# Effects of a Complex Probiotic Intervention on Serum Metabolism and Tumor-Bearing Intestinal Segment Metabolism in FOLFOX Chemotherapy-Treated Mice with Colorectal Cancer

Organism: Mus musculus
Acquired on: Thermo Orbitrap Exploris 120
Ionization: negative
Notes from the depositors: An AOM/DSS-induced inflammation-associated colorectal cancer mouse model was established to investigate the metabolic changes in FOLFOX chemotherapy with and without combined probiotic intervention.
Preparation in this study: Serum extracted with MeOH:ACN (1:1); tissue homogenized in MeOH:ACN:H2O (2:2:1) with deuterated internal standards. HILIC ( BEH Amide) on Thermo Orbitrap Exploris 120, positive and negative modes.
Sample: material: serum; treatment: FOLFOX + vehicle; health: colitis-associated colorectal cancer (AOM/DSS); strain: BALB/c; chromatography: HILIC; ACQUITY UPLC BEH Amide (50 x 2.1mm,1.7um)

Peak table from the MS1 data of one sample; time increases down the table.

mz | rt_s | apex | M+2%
146.973 | 215 | 3.8e4 | -
230.103 | 215 | 5.1e4 | -
246.005 | 216 | 4.0e5 | -
118.051 | 216 | 3.9e5 | -
124.007 | 216 | 9.2e4 | -
228.087 | 216 | 8.5e4 | -
217.119 | 216 | 8.1e4 | -
159.066 | 216 | 7.4e4 | -
299.100 | 216 | 7.0e4 | -
971.988 | 216 | 7.0e4 | -
679.979 | 216 | 6.9e4 | -
970.980 | 216 | 5.0e4 | -
574.013 | 216 | 4.2e4 | -
173.009 | 217 | 1.3e5 | -
657.320 | 218 | 2.3e5 | -
108.093 | 218 | 4.6e4 | -
254.052 | 218 | 3.9e4 | -
203.028 | 219 | 3.1e5 | -
150.031 | 219 | 1.1e5 | -
661.040 | 219 | 8.1e4 | -
495.169 | 219 | 4.0e4 | -
743.042 | 219 | 3.9e4 | -
201.076 | 219 | 3.9e4 | -
519.016 | 219 | 3.7e4 | -
145.014 | 220 | 2.5e5 | -
445.130 | 220 | 1.7e5 | -
495.055 | 220 | 1.1e5 | -
579.037 | 220 | 8.1e4 | -
577.058 | 220 | 6.3e4 | -
601.019 | 220 | 4.3e4 | -
683.022 | 220 | 4.2e4 | -
187.024 | 220 | 3.7e4 | -
345.068 | 220 | 3.7e4 | -
187.061 | 221 | 1.5e5 | -
259.118 | 221 | 1.4e5 | -
157.050 | 221 | 8.5e4 | -
555.076 | 221 | 6.3e4 | -
217.107 | 221 | 4.4e4 | -
497.034 | 221 | 3.8e4 | -
115.003 | 221 | 6.1e5 | -
